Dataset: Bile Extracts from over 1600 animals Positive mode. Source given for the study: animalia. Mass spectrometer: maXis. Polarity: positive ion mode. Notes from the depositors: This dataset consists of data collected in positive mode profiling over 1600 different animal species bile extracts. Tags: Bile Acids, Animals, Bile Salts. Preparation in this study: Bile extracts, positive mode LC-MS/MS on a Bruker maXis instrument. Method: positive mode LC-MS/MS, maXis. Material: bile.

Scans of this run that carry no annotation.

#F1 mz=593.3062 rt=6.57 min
strong (>30%): 301.1403 315.1547
medium (5-30%): 302.1446 316.1580
weak (<5%): 245.0768 317.1636

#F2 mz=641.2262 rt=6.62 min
strong (>30%): 315.1537 316.1570
medium (5-30%): 245.0839 297.0640 301.1404 315.0780 317.1655 349.0570
weak (<5%): 184.0748 246.0863 279.0454 286.9970 302.1545 313.1801 316.1049 350.0701 381.1253 465.2324

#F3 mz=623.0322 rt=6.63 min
strong (>30%): 301.1389 327.0776 540.0049 623.0318
medium (5-30%): 149.0238 283.0169 328.0804 331.9549 341.3022 349.0581 393.9657 413.9740 415.9724 455.9898 475.9891 477.9898 541.0062 558.0133

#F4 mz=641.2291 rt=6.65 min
strong (>30%): 315.1574
medium (5-30%): 245.0819 297.0610 301.1386 302.1469 315.0807 316.1540 381.1214
weak (<5%): 259.0954 271.0839 297.0308 315.0153 316.0700 349.0638 363.2939 364.3069 364.3293 382.1015

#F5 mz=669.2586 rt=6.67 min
strong (>30%): 301.1398 391.1061
medium (5-30%): 302.1409 327.0763 392.1089
weak (<5%): 303.1514 328.0872 391.0177 409.1227

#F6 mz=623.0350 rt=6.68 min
strong (>30%): 301.1398 327.0775 477.9881 540.0071 623.0336
medium (5-30%): 149.0239 328.0814 331.9549 349.0570 351.9613 393.9676 413.9835 415.9730 455.9870 475.9939 541.0146 558.0198
weak (<5%): 478.9776

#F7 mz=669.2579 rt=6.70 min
strong (>30%): 301.1398 327.0772 391.1069
medium (5-30%): 302.1436 392.1100
weak (<5%): 319.1389 328.0744 391.0157 393.1148

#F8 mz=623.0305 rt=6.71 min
strong (>30%): 301.1392 327.0768 540.0056 623.0314
medium (5-30%): 149.0256 328.0811 331.9514 349.0574 351.9643 393.9645 413.9713 415.9736 455.9854 475.9956 477.9871 541.0054 558.0250
weak (<5%): 457.9755

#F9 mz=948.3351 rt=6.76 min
strong (>30%): 186.0768 204.0856 274.0926 292.1037 301.1365 622.0306
medium (5-30%): 126.0582 138.0520 144.0685 197.0447 205.0867 236.2392 275.0893 293.0983 336.0658 349.0569 366.1503 495.1818

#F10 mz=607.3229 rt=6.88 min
strong (>30%): 301.1400 329.1700
medium (5-30%): 245.0765 264.2733 274.0939 302.1425 330.1751 331.1799
weak (<5%): 167.0352 179.0339 186.0798 197.0519 216.9741 265.2703 327.0798 327.1897 330.1196 347.1767

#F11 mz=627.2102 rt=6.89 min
strong (>30%): 301.1394
medium (5-30%): 302.1424 349.0580
weak (<5%): 303.1460 350.0615

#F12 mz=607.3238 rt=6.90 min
strong (>30%): 301.1380 329.1711
medium (5-30%): 184.0798 196.0655 215.0519 245.0771 264.2694 302.1328 329.2482 330.1696
weak (<5%): 121.0275 144.0722 167.0342 186.0823 274.0878 282.2654 327.0830 330.1332

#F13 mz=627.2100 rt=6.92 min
strong (>30%): 301.1396
medium (5-30%): 302.1426 349.0574
weak (<5%): 350.0641

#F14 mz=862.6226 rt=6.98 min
strong (>30%): 184.0724 264.2661
medium (5-30%): 252.2689 256.2687 265.2708 266.2674 282.2777 301.1276 502.5049 520.4931 521.5045 844.6069
weak (<5%): 185.0746 253.2656 283.2811 490.4674 504.5074 586.2546

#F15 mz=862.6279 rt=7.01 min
strong (>30%): 184.0726 264.2682
medium (5-30%): 185.0796 252.2628 265.2687 282.2762 283.2812 301.1402 502.4899 520.5071 521.5103
weak (<5%): 189.1123 253.2488 503.5101 520.3770 522.5024 715.8594 844.6271

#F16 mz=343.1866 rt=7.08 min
strong (>30%): 233.0379 327.0768
medium (5-30%): 152.0659 153.0757 229.0750 229.0983 251.0441 301.1346 302.1581 328.0805
weak (<5%): 152.0417 215.0292 234.0369 302.1247 326.9774 329.0865 341.0914 343.1913

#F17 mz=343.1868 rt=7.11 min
strong (>30%): 233.0342 327.0761
medium (5-30%): 152.0622 153.0701 175.0180 229.1004 234.0358 251.0444 301.1437 302.1442 328.0760
weak (<5%): 154.0781 169.0683 171.0859 202.0818 215.0131 228.0791 327.0083

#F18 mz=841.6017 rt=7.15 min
strong (>30%): 328.3182
medium (5-30%): 184.0736 310.3093 311.3149 329.3235 460.2477 478.2608 716.5787 841.6010
weak (<5%): 330.3235 335.2299 353.2403 479.2593 496.2741 717.5867

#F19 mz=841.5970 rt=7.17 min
strong (>30%): 310.3089 328.3196
medium (5-30%): 184.0737 311.3053 329.3246 335.2354 460.2542 478.2627 716.5786 841.6000
weak (<5%): 328.2252 330.3258 336.2354 461.2582 479.2649 717.5913 823.5958

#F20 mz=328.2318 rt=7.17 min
strong (>30%): 152.0639 153.0703 233.0366 251.0462
medium (5-30%): 154.0744 168.0555 169.0679 171.0796 215.0254 227.0853 228.0944 229.1021 234.0409 252.0512
weak (<5%): 175.0163 179.0595 216.0257 232.9700

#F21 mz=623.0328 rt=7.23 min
strong (>30%): 301.1407 327.0761 477.9846 540.0023 558.0166 623.0329
medium (5-30%): 289.9390 328.0826 331.9451 333.9508 349.0611 351.9603 393.9689 413.9772 415.9716 455.9851 475.9960 540.9961

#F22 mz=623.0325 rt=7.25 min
strong (>30%): 301.1396 327.0772 477.9906 540.0070 623.0309
medium (5-30%): 184.0780 328.0788 331.9502 343.1859 349.0619 353.9588 393.9709 413.9762 415.9752 455.9907 475.9958 541.0178 558.0141

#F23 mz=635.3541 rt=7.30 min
strong (>30%): 301.1395 357.2003
medium (5-30%): 184.0725 245.0786 302.1458 358.2093
weak (<5%): 303.1332 313.3160 355.1996 358.1531 359.2090

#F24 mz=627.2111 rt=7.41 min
strong (>30%): 301.1396
medium (5-30%): 302.1437 349.0598
weak (<5%): 303.1460 350.0626

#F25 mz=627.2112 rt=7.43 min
strong (>30%): 301.1392
medium (5-30%): 302.1433 349.0583
weak (<5%): 350.0678

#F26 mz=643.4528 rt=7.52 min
strong (>30%): 301.1398
medium (5-30%): 184.0727 302.1460 365.2974 366.3070
weak (<5%): 301.0773 303.1379 315.1550 363.2939

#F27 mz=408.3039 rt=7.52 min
strong (>30%): 184.0749 250.1786 264.2679
medium (5-30%): 125.0020 150.0900 164.1045 178.1179 192.1363 265.2742
weak (<5%): 136.0701 149.0210 164.0918 185.0772 197.0682 206.1167 262.2318 266.1661 339.2228

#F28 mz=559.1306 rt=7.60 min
strong (>30%): 559.1295
medium (5-30%): 301.0593
weak (<5%): 167.0533 223.0688 224.0616 225.0524 226.0451 227.0040 227.0486 285.0189 287.0079 299.0588 300.0502 302.0600 357.0734 358.0601 372.0955 517.3301

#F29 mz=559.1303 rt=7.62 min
strong (>30%): 559.1299
weak (<5%): 223.0658 224.0647 225.0444 225.0692 226.0340 226.0558 227.0415 285.0125 287.0148 288.0040 299.0641 300.0588 301.0592 302.0661 356.0757 357.0732 358.0684

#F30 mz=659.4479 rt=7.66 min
strong (>30%): 184.0724 301.1399
medium (5-30%): 302.1432 381.2975
weak (<5%): 184.0137 185.0749 301.0158 301.0581 303.1504 383.2533

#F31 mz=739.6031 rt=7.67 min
strong (>30%): 381.2910
medium (5-30%): 164.9532 184.0746 186.0742 200.9496 301.1213 377.2496 382.2404 382.3011 383.3014 392.1905 411.3458 459.2575 461.2705 558.4952
weak (<5%): 299.1020 349.0605 411.2258

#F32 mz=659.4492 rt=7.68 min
strong (>30%): 184.0746 301.1398
medium (5-30%): 302.1409
weak (<5%): 124.9978 185.0769 327.2269 331.2241 333.2805 353.2248 378.2431 378.3308 381.2545 381.2912 383.2195

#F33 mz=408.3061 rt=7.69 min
strong (>30%): 184.0746 264.2653
medium (5-30%): 125.0034 185.0745 265.2557
weak (<5%): 180.8636 185.0350 186.0744 262.2610 266.1866 379.3499 406.3221

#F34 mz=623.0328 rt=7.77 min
strong (>30%): 301.1422 477.9879 540.0089 558.0195 623.0302
medium (5-30%): 327.0794 331.9518 341.3574 349.0531 393.9721 395.9719 413.9740 415.9702 455.9890 457.9816 475.9923 478.9920 541.0074

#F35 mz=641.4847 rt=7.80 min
strong (>30%): 301.1425
medium (5-30%): 302.1462 363.2556 363.3054 363.3373
weak (<5%): 158.9646 195.0633 303.1368 315.0823 315.1454 364.2813 364.3413 365.1489

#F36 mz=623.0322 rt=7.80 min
strong (>30%): 301.1392 475.9936 477.9922 540.0037 558.0130 623.0322
medium (5-30%): 289.9383 327.0830 331.9511 351.9606 353.9570 393.9741 413.9742 415.9715 455.9906 457.9936 478.9818 541.0123

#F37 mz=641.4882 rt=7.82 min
strong (>30%): 301.1419
medium (5-30%): 158.9584 302.1399 363.2553 363.3362 364.3373
weak (<5%): 109.0968 251.1147 272.1622 301.0334 315.1470 316.1241 344.1859 361.2716 363.2268 364.2668 365.1341 365.2354

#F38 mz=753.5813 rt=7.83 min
strong (>30%): 184.0726
medium (5-30%): 105.0700 107.0906 146.9843 301.1424 361.2634 362.2856 369.3570 474.1711 549.4759 570.4141 570.5216 571.5135 572.5361 694.4359 694.4999 695.5435 696.5356

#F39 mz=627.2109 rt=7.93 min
strong (>30%): 301.1408
medium (5-30%): 302.1455 349.0601
weak (<5%): 207.9989 350.0625 521.2991 624.0366

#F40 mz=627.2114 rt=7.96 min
strong (>30%): 301.1395
medium (5-30%): 302.1448 349.0555
weak (<5%): 301.0559 342.1691 350.0681 539.3031 624.0311

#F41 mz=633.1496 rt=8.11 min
strong (>30%): 633.1487
weak (<5%): 184.8832 223.0654 225.0475 226.0409 226.9321 285.0029 286.0094 287.0100 299.0596 300.0579 301.0607 301.1377 355.0704 356.0635 357.0693 358.0690 360.0080

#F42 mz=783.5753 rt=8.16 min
strong (>30%): 184.0733 393.2945 413.2646
medium (5-30%): 301.1386 394.2996 414.2707
weak (<5%): 185.0776 395.3015 415.2692 646.5023

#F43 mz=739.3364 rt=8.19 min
strong (>30%): 413.2635 414.2657
medium (5-30%): 184.0737 301.1405 349.0547
weak (<5%): 189.0141 302.1389 350.0609 415.2530

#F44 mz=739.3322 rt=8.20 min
strong (>30%): 413.2639
medium (5-30%): 184.0730 301.1345 349.0588 369.3798 414.2664
weak (<5%): 145.0929 189.0114 279.2741 350.0566 369.3315 370.3860 414.1913 415.2751 416.2864 463.3063 555.5024 574.5598

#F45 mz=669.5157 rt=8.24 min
strong (>30%): 301.1407
medium (5-30%): 302.1405 391.3600 393.2962
weak (<5%): 99.0877 184.0754 184.8918 200.9507 210.2211 223.0476 236.1878 319.1400 327.0699 328.0878 329.2407 392.3777 394.3004 667.4192

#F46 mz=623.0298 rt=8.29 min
strong (>30%): 477.9888 540.0061 558.0166 623.0300
medium (5-30%): 184.0708 289.9455 291.9358 301.1352 331.9594 351.9626 393.9626 413.9798 415.9680 455.9899 475.9951 478.9854 539.8998 541.0068

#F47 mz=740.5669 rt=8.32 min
strong (>30%): 740.5669
medium (5-30%): 184.0750 413.2646 560.4969 684.4944
weak (<5%): 146.9832 200.9448 203.0514 301.1432 302.1479 303.1476 349.0570 359.2581 413.1750 414.2738 561.5111 684.4304 685.5125

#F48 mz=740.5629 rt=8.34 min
strong (>30%): 740.5657
medium (5-30%): 184.0748 413.2644 560.4985 684.4719
weak (<5%): 105.0699 146.9635 146.9793 200.9554 203.0574 301.1355 302.1444 413.1988 414.2668 415.2786 560.4272 561.5078 685.4825

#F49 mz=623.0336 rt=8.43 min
strong (>30%): 301.1400 477.9846 540.0075 623.0343
medium (5-30%): 289.9452 331.9549 333.9500 351.9574 354.9369 373.9709 393.9686 413.9767 415.9706 455.9854 475.9978 478.9624 541.0076 558.0126

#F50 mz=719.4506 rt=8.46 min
strong (>30%): 184.0745 441.2971
medium (5-30%): 264.2685 301.1394 442.2959
weak (<5%): 125.0028 185.0775 282.2796 302.1399 443.3044 538.5220

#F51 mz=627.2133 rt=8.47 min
strong (>30%): 301.1390
medium (5-30%): 302.1424 349.0648
weak (<5%): 184.8965 226.9591 299.1313 303.1442 350.0511 560.2685 624.0375

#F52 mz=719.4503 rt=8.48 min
strong (>30%): 184.0732 441.2953
medium (5-30%): 264.2701 301.1404 442.2965
weak (<5%): 185.0763 265.2676 282.2854 302.1469 315.1503 441.1910 443.3047 538.5245 539.5233

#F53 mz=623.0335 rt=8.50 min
strong (>30%): 301.1422 477.9883 540.0054 558.0173 623.0330
medium (5-30%): 287.9483 289.9482 291.9336 331.9541 349.9625 353.9480 393.9749 413.9842 415.9759 455.9853 457.9820 475.9883 541.0064

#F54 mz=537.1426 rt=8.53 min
strong (>30%): 537.1411
medium (5-30%): 148.0032 149.9682 184.0769 200.9537 413.2693 484.2410 535.3239
weak (<5%): 150.0096 184.8937 281.2483 361.0346 395.2610 414.2542 502.2718 535.1740

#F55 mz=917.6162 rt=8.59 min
strong (>30%): 184.0731 415.1698 471.2362 527.2994
medium (5-30%): 185.0764 259.1657 416.1541 416.1860 471.1996 472.2412 473.2445 528.2729 528.3123 563.2130 581.2362 675.3748 711.5507 731.4194

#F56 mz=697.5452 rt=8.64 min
strong (>30%): 301.1390
medium (5-30%): 184.0757 264.2676 302.1421 419.3961 420.3912
weak (<5%): 303.1459 520.5007

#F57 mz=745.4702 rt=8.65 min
strong (>30%): 184.0755 349.0606 419.3976
medium (5-30%): 155.0117 200.9527 203.1498 203.1805 241.2399 269.2223 287.2334 330.2801 349.0079 350.0434 350.0684 420.3834 560.4589 560.5175 684.4904

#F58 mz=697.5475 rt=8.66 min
strong (>30%): 301.1396
medium (5-30%): 184.0741 264.2690 302.1415 419.3993
weak (<5%): 146.9751 245.0793 282.2777 299.1797 420.3980 514.4684 515.4536 560.2527

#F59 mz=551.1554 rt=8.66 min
strong (>30%): 551.1581
medium (5-30%): 158.9656 223.0693 299.0667
weak (<5%): 134.0127 239.0902 242.8338 259.0840 308.0870 310.3125 333.2034 342.3026 383.0309

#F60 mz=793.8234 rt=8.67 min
strong (>30%): 184.0742 397.4149 398.4200
medium (5-30%): 111.1204 146.9858 158.1893 185.0757 186.2255 200.9567 226.9559 252.8642 397.3373 650.5055 651.5098
weak (<5%): 385.2991 399.3953 469.3454 524.7310

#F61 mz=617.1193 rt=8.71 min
strong (>30%): 617.1157
medium (5-30%): 301.0583
weak (<5%): 223.0334 223.0608 225.0312 226.0443 227.0322 245.0790 299.0455 299.0721 300.0648 302.0676 355.0749 357.0590 359.0662 540.0062 560.2565 602.3628

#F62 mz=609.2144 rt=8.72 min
strong (>30%): 184.0765 200.9529 223.0642 225.0433 245.0765 299.0609 609.2140
medium (5-30%): 135.0028 246.0798 281.0515 285.0076 297.0862 300.0677 301.1458 355.0683 373.0467 373.1031 607.2080

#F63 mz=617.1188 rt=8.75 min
strong (>30%): 617.1193
medium (5-30%): 225.0588
weak (<5%): 149.0395 158.9718 184.8856 216.9218 226.0466 227.0415 252.8780 272.9951 299.0558 303.0262 309.3157 358.0587 362.9714 540.0074 560.2618 615.1369

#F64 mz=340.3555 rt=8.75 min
strong (>30%): 340.3573
medium (5-30%): 100.0781 102.0969 121.0953 301.1386 302.1362
weak (<5%): 111.0670 114.0984 116.1159 135.0042 139.1100 236.2393 242.2479 243.2453 245.0878

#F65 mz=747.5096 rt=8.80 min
strong (>30%): 301.1384
medium (5-30%): 184.0724 282.2793 302.1432 310.3058 328.3209 469.3571 470.3629 566.5513 567.5478 584.5687
weak (<5%): 300.2866 303.1469 318.3003 346.3272 469.2727 584.5069 585.5659

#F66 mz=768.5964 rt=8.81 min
strong (>30%): 184.0698 768.5975
medium (5-30%): 135.1202 147.1163 203.1768 226.9497 301.1435 429.3268 486.3622
weak (<5%): 131.0903 158.9672 189.1608 203.0572 359.2588 487.3553 627.5451 628.5298 652.4573

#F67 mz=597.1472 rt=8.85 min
strong (>30%): 597.1452
medium (5-30%): 299.0578
weak (<5%): 158.9631 200.9541 223.0659 225.0455 226.0360 226.9468 256.9052 283.0302 283.2716 300.0685 301.0663 340.3588 355.0683 543.1047 544.0919 595.1458

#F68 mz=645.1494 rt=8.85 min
strong (>30%): 645.1475
medium (5-30%): 617.1185 618.1202
weak (<5%): 200.9510 239.0962 284.9783 285.0071 301.1390 302.1444 355.0615 357.0666 358.0773 559.4158 619.1207 620.1422 643.1577 643.4735 643.5178

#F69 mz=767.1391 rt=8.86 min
strong (>30%): 184.0736 767.1371
medium (5-30%): 109.1009 155.0094 184.0420 189.1634 203.1850 226.9480 485.3584 486.3446 623.5107 627.4957
weak (<5%): 137.1369 269.2196 301.1377 330.2749 337.2668 362.1449

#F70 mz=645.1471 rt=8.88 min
strong (>30%): 645.1492
medium (5-30%): 617.1245 618.1127 643.5164
weak (<5%): 129.9880 167.0504 216.9288 239.0932 254.2478 288.0031 301.1456 359.0647 420.9820 559.4140 619.1061 620.1237 643.1749 643.4711

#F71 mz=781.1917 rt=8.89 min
strong (>30%): 781.1863
weak (<5%): 184.0746 223.0653 225.0459 226.9484 299.0604 301.0598 355.0637 356.0535 357.0631 359.0267 371.0977

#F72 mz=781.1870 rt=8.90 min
strong (>30%): 781.1865
weak (<5%): 184.0749 223.0582 299.0637 300.0597 301.0583 355.0690 356.0646 357.0663 359.0261 361.0219 373.0950

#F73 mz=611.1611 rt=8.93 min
strong (>30%): 611.1619
weak (<5%): 167.0553 200.9525 300.0610

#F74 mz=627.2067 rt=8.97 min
strong (>30%): 301.1378
medium (5-30%): 216.9217 226.9492 302.1398 349.0525 625.1682 625.2325
weak (<5%): 158.9671 200.9559 223.0662 268.8288 303.1500 311.2869 340.3555 350.0579 558.4664 560.2332 624.1540
